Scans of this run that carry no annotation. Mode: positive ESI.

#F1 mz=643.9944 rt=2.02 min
191.9577 16
264.9287 21
266.9343 16
296.8487 15
309.9560 16
313.8916 18
331.9608 14
455.9819 15
514.3785 22
567.1406 17
602.0178 66
608.0699 14
641.0045 100
641.5016 17

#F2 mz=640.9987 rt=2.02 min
83.0228 24
188.9745 29
240.9532 24
252.9327 24
253.0766 26
312.9320 35
476.0010 30
539.7491 27
569.9743 32
578.9525 34
595.6073 31
602.0164 75
638.9869 34
641.0037 100

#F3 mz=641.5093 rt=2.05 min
218.0997 100
236.9245 66
250.9717 60
345.8280 68
385.1685 55
434.2313 64
460.8625 77
462.7357 53
480.6655 64
496.9515 64
501.4865 74
582.9634 57
599.4849 89
602.0160 96

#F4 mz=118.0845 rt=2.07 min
91.0542 5
118.0864 100

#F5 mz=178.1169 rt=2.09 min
86.0317 58
119.0507 60
131.0047 88
136.9301 51
138.9601 67
154.9429 70
160.0414 100
166.9554 72
168.9675 40

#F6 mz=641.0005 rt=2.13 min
138.9484 16
248.9814 14
304.0902 14
310.9937 16
351.9599 14
496.9243 15
522.7693 15
544.7055 15
561.9957 16
583.0336 16
622.0291 17
622.4179 15
632.8162 16
641.0082 100

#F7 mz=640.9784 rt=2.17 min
161.0798 48
178.9197 52
194.9265 52
270.9727 42
366.8214 43
424.8683 52
432.1402 36
446.7493 37
493.9900 42
523.8907 39
540.0051 55
574.7460 64
602.0300 100
615.2921 46

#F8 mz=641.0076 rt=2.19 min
249.9837 33
296.9380 36
423.8922 40
426.1338 36
457.3940 34
565.6862 34
582.0131 62
598.9509 36
602.0332 100
617.9758 34
620.9936 34
621.0844 33
623.4388 36
641.0051 91

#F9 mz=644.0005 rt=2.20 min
165.0108 18
170.8779 17
309.9922 19
337.8193 22
344.9515 17
423.9403 17
475.1913 20
476.0059 16
557.4625 20
591.2128 19
602.0201 85
618.9470 18
641.0024 100
641.4982 62

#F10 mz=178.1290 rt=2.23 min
81.0734 41
94.0749 59
106.0878 46
117.0667 50
119.0474 61
126.9764 63
129.0128 56
131.0043 46
132.0005 74
134.9516 50
155.9734 50
156.1876 61
158.9558 41
172.9546 100

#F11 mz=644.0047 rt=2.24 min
160.1798 5
268.9282 5
344.9783 4
428.8187 6
433.0328 4
453.9972 4
497.5422 4
526.7905 6
541.9824 5
573.7737 4
602.0178 12
640.9275 6
641.0034 10
644.0135 100

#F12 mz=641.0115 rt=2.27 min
190.0877 33
255.0051 30
268.9875 41
274.9233 27
318.0708 38
335.9455 34
393.9646 31
413.8851 38
415.9817 31
427.1449 33
489.9688 30
496.0659 30
536.1166 36
602.0071 100

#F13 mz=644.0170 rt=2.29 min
250.9146 4
393.9807 5
417.7777 9
469.1358 4
476.9465 5
514.1596 5
521.9951 5
556.7008 4
582.0191 5
602.0129 8
640.8284 6
641.0091 25
641.5081 5
644.0147 100

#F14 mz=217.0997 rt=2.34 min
106.0253 100
132.9956 60
143.9983 70
151.9795 52
159.0820 57
184.9544 55

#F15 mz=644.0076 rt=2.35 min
169.0048 5
340.0245 6
350.8468 6
375.0458 6
412.7886 5
417.8483 6
478.9017 6
512.9368 7
546.2521 6
586.4338 8
602.0222 9
641.0051 22
641.5057 7
644.0112 100

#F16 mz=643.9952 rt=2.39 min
270.9401 21
289.9381 16
316.9420 18
373.9732 18
426.8875 16
456.3965 18
490.9658 18
496.5337 21
527.7253 17
575.1780 22
602.8858 20
641.0044 100
641.5154 21
642.0107 16

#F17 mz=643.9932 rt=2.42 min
248.9730 36
314.9475 41
338.9496 43
379.1391 36
381.9648 39
391.9918 36
420.9229 36
465.8785 40
542.0032 43
559.2465 43
583.0101 36
599.8137 44
602.0231 100
641.0051 93

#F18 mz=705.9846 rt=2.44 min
86.0613 11
88.0762 9
138.0606 12
179.0369 9
254.9311 15
348.8089 8
396.0332 8
448.2908 10
616.8664 8
622.0140 8
643.8944 8
644.0069 100
646.0187 8
680.8792 9

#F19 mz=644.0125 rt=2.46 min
277.8642 8
290.9271 9
322.2050 10
328.0085 9
368.8218 8
380.8564 9
431.5143 11
493.1544 9
502.9589 11
582.0280 9
601.9572 8
602.0177 9
641.0001 22
644.0104 100

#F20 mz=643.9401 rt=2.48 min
230.0792 28
249.1066 27
283.0781 26
319.0821 25
331.9587 28
391.9804 28
430.8334 32
455.9894 35
484.9460 41
534.7941 28
602.0109 50
605.4673 28
631.5779 25
640.9962 100

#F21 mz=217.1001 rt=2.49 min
128.9490 55
128.9773 84
161.0564 100
167.0714 76
173.0607 61
176.9328 79
193.0064 82

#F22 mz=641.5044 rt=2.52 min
268.9836 14
290.0177 16
301.2174 15
372.9535 14
391.9789 16
476.9827 15
480.6857 20
507.8591 19
527.8129 26
542.9754 18
543.9194 18
555.9708 19
602.0219 100
603.0306 16

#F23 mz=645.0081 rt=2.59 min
100.9451 40
186.9638 34
204.9736 28
228.9282 29
285.1300 28
301.0657 37
319.1815 27
322.9579 43
381.9631 36
563.9304 31
591.8455 38
602.0299 49
608.9656 31
645.0164 100

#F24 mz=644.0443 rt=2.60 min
188.0995 15
269.9304 14
298.9639 13
333.9127 19
368.7577 13
457.9909 14
500.0089 13
534.0629 18
535.0842 17
565.1733 16
601.8616 13
602.0201 20
637.9476 16
641.0090 100

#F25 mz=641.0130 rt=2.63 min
132.9840 17
227.9722 18
240.9309 19
279.8123 19
339.1997 20
339.8188 19
342.0298 22
380.8492 18
488.8364 17
522.5526 19
582.0136 15
602.0189 35
605.7457 16
641.0063 100

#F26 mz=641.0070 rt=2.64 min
124.9856 45
189.9822 39
294.0297 69
312.7525 47
335.1545 60
364.9779 42
374.9488 45
428.7509 44
477.9945 48
487.6700 39
508.9737 44
562.0203 100
577.9651 52
602.0046 81

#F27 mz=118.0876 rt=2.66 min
76.9284 4
115.0463 5
118.0870 100

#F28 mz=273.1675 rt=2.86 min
183.1109 10
191.1804 9
203.0623 11
209.0450 9
209.9272 7
210.9809 7
221.0503 10
238.9682 7
241.0257 7
246.0439 9
246.1120 10
249.0907 10
255.0685 9
273.1673 100

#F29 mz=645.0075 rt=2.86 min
213.0958 59
227.0409 95
246.9923 63
387.1857 73
422.0568 71
434.8574 76
439.1938 78
512.0076 100
519.0043 61
529.9482 80
568.9434 73
622.0203 66
641.5019 76
643.4816 61

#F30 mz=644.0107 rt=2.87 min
195.9103 4
291.9094 6
317.1120 4
322.8875 4
326.0715 4
349.0008 5
424.8350 5
509.9283 4
514.6814 4
582.7379 5
605.8206 4
640.9984 13
641.5021 4
644.0087 100

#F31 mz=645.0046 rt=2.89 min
261.1136 60
283.9868 89
355.9575 60
389.2432 69
458.5245 60
461.9853 69
465.1648 86
480.1276 83
482.8593 100
528.5044 91
556.2233 63
584.2232 80
600.0518 66
602.0042 60

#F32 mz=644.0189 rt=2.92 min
253.8947 9
267.8446 8
343.0397 7
374.2209 9
396.4850 7
399.2010 8
417.0331 9
542.0029 13
592.7521 9
602.0189 22
640.9819 9
641.5054 9
641.9943 9
644.0120 100

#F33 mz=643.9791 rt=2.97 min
230.9227 37
450.8184 29
453.9825 28
583.0273 34
588.5417 28
601.1301 37
602.0330 51
603.0208 33
604.9948 28
605.9848 34
616.9131 35
622.0731 28
641.5044 100
642.0063 36

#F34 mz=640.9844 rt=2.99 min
125.9892 22
140.0701 26
151.8965 22
192.9609 33
242.8537 26
266.9590 25
294.8076 32
323.2346 23
396.8337 25
460.8619 22
522.9296 27
602.0224 26
622.0421 39
640.9899 100

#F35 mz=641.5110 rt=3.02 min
188.0084 28
225.9621 33
254.9238 27
328.0107 32
409.0820 39
460.9485 27
496.8112 31
528.2861 48
540.7449 30
544.7845 29
562.0107 34
597.6462 34
600.0293 34
602.0176 100

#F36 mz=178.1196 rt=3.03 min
89.0593 8
98.9860 8
107.0484 8
116.9989 12
119.0471 13
120.0523 5
135.0811 8
138.0671 9
152.0508 6
154.9418 7
161.0619 8
165.9843 8
176.0756 8
178.1223 100

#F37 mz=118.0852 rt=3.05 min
91.0556 3
92.0317 4
118.0856 100

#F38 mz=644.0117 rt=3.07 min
227.9270 6
501.8371 7
505.1950 8
544.0081 6
571.5223 6
595.9196 8
600.1174 6
602.0251 15
605.9944 10
614.8740 8
625.0901 10
641.0023 20
642.0335 6
644.0079 100

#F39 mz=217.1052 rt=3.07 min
91.9819 9
129.9691 5
136.9491 10
170.9885 7
172.9555 6
194.9495 8
199.0006 12
213.9767 16
217.1027 100

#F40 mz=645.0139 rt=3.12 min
83.0215 19
128.9521 28
254.9865 19
288.9672 26
329.7894 23
331.0222 25
339.2159 25
435.8714 25
461.9728 20
464.5456 28
507.9949 19
603.7989 24
641.4979 48
645.0211 100

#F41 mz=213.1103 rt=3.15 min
89.0570 7
116.0557 7
124.0149 8
125.9892 33
126.9911 9
131.9316 8
141.0822 7
149.1295 7
165.1261 16
167.0454 9
169.9879 7
170.9408 10
195.1277 13
213.1111 100

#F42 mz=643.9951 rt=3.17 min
164.9209 33
185.0897 31
195.0271 31
287.8277 29
309.1487 36
334.1866 32
371.0269 32
435.9647 33
528.6813 32
534.0564 33
602.0208 39
617.7861 30
641.0065 100
642.0006 34

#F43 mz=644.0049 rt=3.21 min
150.9713 6
316.9995 5
326.9153 5
380.9709 5
485.1185 5
567.0356 5
602.0298 16
621.1470 6
622.0063 7
626.3794 6
641.0052 19
641.5043 10
642.0123 8
644.0098 100

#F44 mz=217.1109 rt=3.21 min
84.9606 91
129.9805 54
135.9619 86
144.0906 69
148.9213 83
174.9771 60
202.9386 71
213.0991 100

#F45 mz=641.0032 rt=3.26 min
129.0733 50
243.9343 47
244.9723 46
315.9713 37
318.9268 44
322.8392 38
330.9170 44
347.0036 41
479.1151 51
504.8998 46
576.1208 50
595.7696 44
602.0156 46
641.0052 100

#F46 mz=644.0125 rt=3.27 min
207.0128 7
295.2070 7
322.9412 8
409.1637 7
425.9795 9
433.9209 6
443.0697 6
485.9962 8
494.5532 6
551.3401 7
587.0905 6
602.0328 15
641.0076 19
644.0135 100

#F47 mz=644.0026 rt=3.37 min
251.9555 9
447.9860 7
477.0046 8
481.9828 7
499.7049 8
500.7354 8
531.4888 7
574.4683 8
602.0248 14
602.9375 7
622.0172 7
637.9708 8
641.0004 11
644.0078 100

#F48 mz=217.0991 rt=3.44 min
147.0949 63
173.0767 55
177.0085 47
177.1008 100
179.0049 65
194.0755 45
194.9395 35
195.0228 51

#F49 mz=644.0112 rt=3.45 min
220.9031 6
274.9315 5
378.8708 6
475.9124 7
502.7392 7
503.0126 6
516.2721 8
521.6431 9
541.9661 8
602.0174 12
622.5012 6
641.0054 21
641.9944 6
644.0088 100

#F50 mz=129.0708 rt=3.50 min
78.9971 4
114.9715 5
117.0041 13
127.0508 4
129.0697 100

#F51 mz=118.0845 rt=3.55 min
99.0120 5
118.0867 100

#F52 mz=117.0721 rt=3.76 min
91.0430 10
115.0520 29
117.0702 100

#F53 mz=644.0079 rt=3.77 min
128.9510 7
177.0460 8
194.9624 12
237.0824 7
264.1361 11
414.7175 8
454.9579 7
456.4999 8
553.7773 7
584.0767 7
602.0156 7
630.9904 7
640.9988 18
644.0087 100

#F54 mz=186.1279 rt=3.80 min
76.0297 9
84.9627 9
101.9852 5
117.0717 5
127.0951 24
137.0933 7
141.9587 6
144.0896 7
144.9920 5
145.1035 9
163.1169 100
164.1197 5
181.1238 8
186.1297 29

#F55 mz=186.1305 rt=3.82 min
75.0273 10
121.0692 6
126.1269 5
127.0937 38
143.9256 7
144.9986 14
145.1049 43
145.9282 6
147.1006 8
155.9788 8
156.0816 6
161.9448 9
163.1151 100
186.1338 45

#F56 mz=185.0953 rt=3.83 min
75.0243 18
89.0403 11
101.9500 10
127.0933 37
128.1057 9
139.0039 14
143.9971 9
145.0950 13
160.9921 11
161.0987 15
163.1145 100
166.0084 9
167.1070 21
181.1338 9

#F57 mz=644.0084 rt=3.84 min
100.9474 7
162.9221 6
178.9580 8
336.4138 6
451.2032 8
531.4727 7
539.2884 6
562.9442 7
567.6019 8
578.9507 6
602.0091 10
616.8902 9
641.0038 12
644.0074 100

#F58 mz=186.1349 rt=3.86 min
75.0232 9
95.0180 8
127.0938 19
128.1093 10
128.9495 8
130.0754 8
142.0502 9
144.9535 9
145.1054 15
162.0152 9
163.1147 100
163.9205 11
164.1138 11
181.9533 11

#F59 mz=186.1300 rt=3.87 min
95.9006 14
103.0464 9
105.0428 13
117.9350 11
119.0536 6
141.1265 10
144.9974 9
145.1029 26
147.0863 9
163.1138 100
163.9386 7
164.1185 11
181.1291 19
181.9477 6

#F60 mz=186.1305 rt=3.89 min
84.9584 12
118.9448 11
127.0925 23
128.9551 9
139.0988 10
145.0773 9
145.1045 37
146.9245 10
161.9687 9
162.0638 10
163.1144 100
164.1163 8
165.1833 8
186.1331 49

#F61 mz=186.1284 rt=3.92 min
75.0263 13
95.0165 19
99.0624 12
127.0939 31
128.9487 9
145.1026 59
163.1171 100
163.9419 15
164.1159 24
167.1419 9
173.9070 10
174.1082 11
181.1219 9
186.1319 18

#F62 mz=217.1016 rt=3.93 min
166.9490 13
175.0958 10
198.1848 11
215.0874 5
217.1038 100

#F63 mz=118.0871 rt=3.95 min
76.0252 3
82.0137 5
115.0586 6
118.0863 100

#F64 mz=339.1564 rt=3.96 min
135.0800 11
141.0889 13
171.0272 13
176.8980 11
184.9005 10
184.9815 10
216.9169 12
227.0842 18
257.1910 11
263.0281 11
297.1801 10
304.2297 11
308.9721 11
339.1559 100

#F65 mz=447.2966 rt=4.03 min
105.0323 11
118.0024 7
181.1229 7
278.9353 7
293.0005 9
319.0160 7
336.9334 11
383.1205 10
388.8291 8
413.4815 11
414.3939 8
416.9664 10
417.1194 7
447.2917 100

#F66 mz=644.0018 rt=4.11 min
173.1032 8
194.9687 9
217.0519 9
225.0861 7
281.9218 9
320.1061 9
365.1497 8
390.3173 11
509.2393 11
602.0083 9
605.3159 8
615.1489 8
642.0175 8
644.0096 100

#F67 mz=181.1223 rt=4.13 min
81.9363 8
107.0840 10
113.9626 8
121.1000 10
123.0800 8
124.0824 10
131.9738 7
134.9771 7
135.1158 18
154.9287 11
159.9685 17
165.0637 10
165.1352 11
181.1237 100

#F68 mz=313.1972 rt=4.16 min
80.9452 7
97.1006 7
109.8949 8
113.0979 9
117.0689 10
142.0734 7
208.0732 10
218.8714 6
219.2065 7
270.2801 5
271.1430 9
278.9254 10
311.0305 9
313.1956 100

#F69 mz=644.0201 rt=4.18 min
186.9685 12
196.9781 8
229.1318 10
288.9030 8
331.9643 10
385.0159 9
405.9961 9
417.9825 8
471.0298 9
573.5273 10
600.8897 12
602.0147 11
640.9968 27
644.0104 100

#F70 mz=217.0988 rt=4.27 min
105.0345 46
107.0848 35
125.0301 100
133.9673 42
144.0457 56
146.0148 37
152.9745 38
157.0269 61
166.9438 35
169.0346 52

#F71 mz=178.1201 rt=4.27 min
88.9523 6
89.0594 7
91.0553 6
116.0063 7
118.9158 4
119.0479 11
131.0825 5
136.9331 6
154.0769 11
154.9443 10
161.9821 4
166.9113 4
167.0257 10
178.1220 100

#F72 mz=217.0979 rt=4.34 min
80.9368 55
90.9785 43
122.9584 71
151.9379 62
159.1238 100
193.9990 38
203.9036 50
203.9576 93

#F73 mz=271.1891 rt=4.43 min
98.9259 8
99.0755 10
128.1094 6
130.9780 9
154.9835 9
180.0291 5
199.9561 10
213.1562 9
222.8895 11
249.9649 5
254.2536 8
258.1550 10
269.2354 5
271.1881 100

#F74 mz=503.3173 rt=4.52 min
99.9889 9
157.0565 11
262.9256 11
291.0006 9
304.9926 9
320.8101 9
350.0475 9
355.2569 11
369.8514 9
391.1378 9
405.7104 10
420.8389 12
487.3468 9
503.3214 100

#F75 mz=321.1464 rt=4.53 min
84.9617 7
129.0659 9
148.8983 8
171.1200 14
226.0243 10
229.1044 8
255.8970 8
259.1935 11
284.9478 9
293.1337 9
294.9658 6
299.8933 7
312.8753 6
321.1464 100

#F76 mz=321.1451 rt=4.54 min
81.0670 8
143.0026 8
191.0388 8
198.0928 9
233.0828 7
235.9007 8
265.1103 7
276.9927 8
283.1254 10
284.8118 7
286.9384 9
301.2203 9
316.0905 8
321.1480 100

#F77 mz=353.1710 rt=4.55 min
115.0769 13
117.0042 10
172.0917 8
215.0282 11
236.0082 17
244.0936 9
247.9338 8
279.1713 9
296.0120 17
301.2150 9
329.2924 9
351.1964 11
351.2321 9
353.1721 100

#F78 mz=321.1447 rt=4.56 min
89.0596 9
99.9845 9
121.9880 8
143.0847 7
147.0774 6
200.0005 10
222.8937 8
231.8697 8
233.1271 6
261.1024 7
263.1264 7
271.1393 7
303.2859 10
321.1475 100

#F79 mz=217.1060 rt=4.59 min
80.9492 9
111.8433 4
141.0682 5
144.0105 10
151.1500 6
154.9370 4
170.0476 6
177.1100 6
201.0744 7
217.1054 100

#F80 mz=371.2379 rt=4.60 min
120.9809 15
167.0862 10
212.9167 10
220.9235 12
248.9069 11
269.8839 13
269.9355 12
295.6933 12
329.0009 12
329.1841 15
340.0008 12
341.0248 13
348.9820 25
371.2425 100

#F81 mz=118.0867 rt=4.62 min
115.0558 7
118.0868 100

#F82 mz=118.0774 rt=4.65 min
117.0679 14
118.0611 4
118.0861 100

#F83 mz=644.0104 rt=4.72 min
117.0688 11
136.9732 11
142.9451 10
248.9202 11
275.0027 11
276.9881 12
286.0247 13
308.8853 10
333.1483 10
347.9293 14
420.0679 11
420.8407 10
601.0787 10
644.0094 100

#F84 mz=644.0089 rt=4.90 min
95.0137 8
131.0697 8
178.9277 9
205.1637 9
228.0515 9
233.0333 9
361.9387 8
444.1081 15
506.8354 8
521.0054 10
572.9940 8
598.7221 9
641.0053 10
644.0140 100

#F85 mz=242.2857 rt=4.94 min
96.9618 12
119.0870 7
171.1125 9
181.0602 6
183.8584 8
205.1574 10
220.0308 9
223.0943 7
225.1737 10
226.1846 9
226.2159 6
227.1231 7
242.2846 100

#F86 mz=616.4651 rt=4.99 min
212.9155 64
225.9304 60
227.9244 59
229.9202 56
243.9401 70
245.9371 90
246.9233 55
247.9338 57
248.9134 64
331.9480 83
349.9628 61
413.9789 60
540.0073 89
616.4689 100

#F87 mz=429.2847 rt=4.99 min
144.0237 8
194.9976 7
197.1311 6
236.9277 9
248.0947 7
253.9851 9
256.0316 7
271.1500 6
302.0861 11
314.9163 7
342.1518 6
400.0916 9
416.9939 10
429.2873 100

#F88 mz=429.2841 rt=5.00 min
130.0219 8
133.1071 9
149.0833 9
187.1503 6
201.1633 7
208.1138 10
214.8591 5
299.0985 7
315.9928 11
343.1779 7
352.8922 6
363.1437 6
388.2508 6
429.2805 100

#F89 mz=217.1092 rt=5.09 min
95.0307 62
122.0158 64
152.0711 55
166.9198 79
185.0753 100
188.0288 50
189.1343 69
192.8782 67

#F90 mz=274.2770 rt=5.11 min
86.0601 7
131.0508 6
134.9776 4
135.0319 5
164.1243 8
229.9951 13
230.9760 6
237.0748 4
250.2516 6
253.2269 5
256.2661 7
258.1433 5
260.1212 5
274.2746 100

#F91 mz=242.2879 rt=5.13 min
123.1054 60
147.9969 100
163.1140 65
230.1067 58

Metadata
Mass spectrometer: maXis
Study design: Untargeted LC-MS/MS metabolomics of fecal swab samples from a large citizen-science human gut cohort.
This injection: run type: blank
Title: AmericanGut3K dataset
Accession: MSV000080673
